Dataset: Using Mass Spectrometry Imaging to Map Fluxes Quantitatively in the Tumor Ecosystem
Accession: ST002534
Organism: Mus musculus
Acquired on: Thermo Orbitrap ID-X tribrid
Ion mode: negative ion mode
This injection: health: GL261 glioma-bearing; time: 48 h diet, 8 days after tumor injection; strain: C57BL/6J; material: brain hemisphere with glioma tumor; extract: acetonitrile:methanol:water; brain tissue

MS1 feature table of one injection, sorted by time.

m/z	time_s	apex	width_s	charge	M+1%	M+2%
201.108	169	2.7e3	13	-	-	-
74.025	169	2.2e3	10	-	-	-
105.044	169	2.0e3	15	-	-	-
192.023	169	2.0e3	29	-	-	-
93.001	171	2.6e4	56	-	-	-
75.962	171	1.9e4	82	-	-	-
121.029	171	6.1e3	32	-	-	-
71.014	171	5.6e3	12	-	-	-
337.899	171	3.0e3	50	-	-	-
74.991	171	2.2e3	17	-	-	-
190.036	171	2.2e3	21	-	-	-
73.029	171	2.2e3	19	-	-	-
90.010	171	1.7e3	86	-	-	-
129.092	171	1.7e3	32	-	-	-
415.877	171	1.5e3	10	-	-	-
125.991	171	1.5e3	10	-	-	-
302.001	173	1.0e4	17	-	-	-
146.046	173	9.8e3	17	-	-	-
78.967	173	7.1e3	34	-	-	-
186.046	173	5.7e3	8	-	-	-
376.934	173	4.3e3	15	-	-	-
123.902	173	3.4e3	21	-	-	-
130.023	173	3.1e3	17	-	-	-
155.947	173	3.1e3	56	-	-	-
178.051	173	2.8e3	29	-	-	-
115.076	173	2.8e3	32	-	-	-
100.986	173	2.8e3	36	-	-	-
102.020	173	2.4e3	25	-	-	-
79.030	173	2.2e3	8	-	-	-
306.943	173	1.6e3	14	-	-	-
633.177	173	1.5e3	23	-	-	-
139.113	174	1.5e4	15	1	8	-
77.970	174	1.2e4	59	1	11	-
298.957	174	1.0e4	15	-	-	-
106.981	174	4.6e3	17	-	-	-
112.050	174	4.4e3	21	-	-	-
140.986	174	4.0e3	27	-	-	-
150.017	174	2.8e3	19	-	-	-
317.019	174	2.8e3	17	-	-	-
129.056	174	2.1e3	36	-	-	-
93.973	174	1.9e3	56	-	-	-
313.931	174	1.7e3	15	-	-	-
379.978	174	1.7e3	15	-	-	-
129.039	176	1.1e4	19	-	-	-
171.066	176	4.4e3	27	-	-	-
112.984	176	3.4e3	10	-	-	-
154.087	176	1.9e3	94	-	-	-
257.925	176	1.9e3	25	-	-	-
172.958	178	2.7e4	14	-	-	-
336.899	178	1.4e4	55	-	-	-
237.125	178	8.8e3	195	-	-	-
276.932	178	7.9e3	50	-	-	-
143.035	178	6.1e3	25	-	-	-
92.022	178	5.9e3	14	-	-	-
255.229	178	5.8e3	14	-	-	-
284.268	178	5.6e3	110	-	-	-
100.555	178	5.4e3	12	-	-	-
414.877	178	4.0e3	29	-	-	-
335.902	178	3.6e3	34	-	-	-
100.986	178	2.9e3	15	-	-	-
144.030	178	2.7e3	19	-	-	-
199.170	178	2.6e3	54	-	-	-
197.958	178	1.9e3	21	-	-	-
223.095	178	1.8e3	14	-	-	-
518.851	178	1.7e3	19	-	-	-
187.072	178	1.7e3	15	-	-	-
279.060	178	1.6e3	17	-	-	-
795.559	178	1.5e3	19	-	-	-
75.008	180	1.9e4	6	-	-	-
272.884	180	9.7e3	54	-	-	-
91.039	180	5.9e3	12	-	-	-
166.052	180	5.9e3	54	-	-	-
195.906	180	5.0e3	65	-	-	-
474.844	180	4.2e3	23	-	-	-
320.062	180	3.5e3	19	-	-	-
102.056	180	3.4e3	21	-	-	-
396.866	180	3.3e3	52	-	-	-
96.970	180	3.0e3	36	-	-	-
142.999	180	2.8e3	21	-	-	-
194.940	180	2.7e3	10	-	-	-
292.892	180	2.6e3	52	-	-	-
275.936	180	2.1e3	29	-	-	-
192.911	180	2.0e3	27	-	-	-
518.853	180	2.0e3	14	-	-	-
302.052	180	1.9e3	17	-	-	-
174.955	180	1.9e3	52	-	-	-
339.123	180	1.6e3	21	-	-	-
821.571	180	1.6e3	14	-	-	-
277.932	180	1.5e3	19	-	-	-
112.986	182	2.7e4	8	1	2	-
219.015	182	1.2e4	103	-	-	-
119.035	182	1.1e4	17	-	-	-
71.014	182	1.0e4	40	-	-	-
99.926	182	8.5e3	32	-	-	-
251.079	182	7.0e3	17	-	-	-
328.045	182	5.0e3	23	-	-	-
369.061	182	3.5e3	14	-	-	-
191.056	182	2.4e3	17	-	-	-
482.256	182	2.4e3	10	-	-	-
94.030	182	2.3e3	29	-	-	-
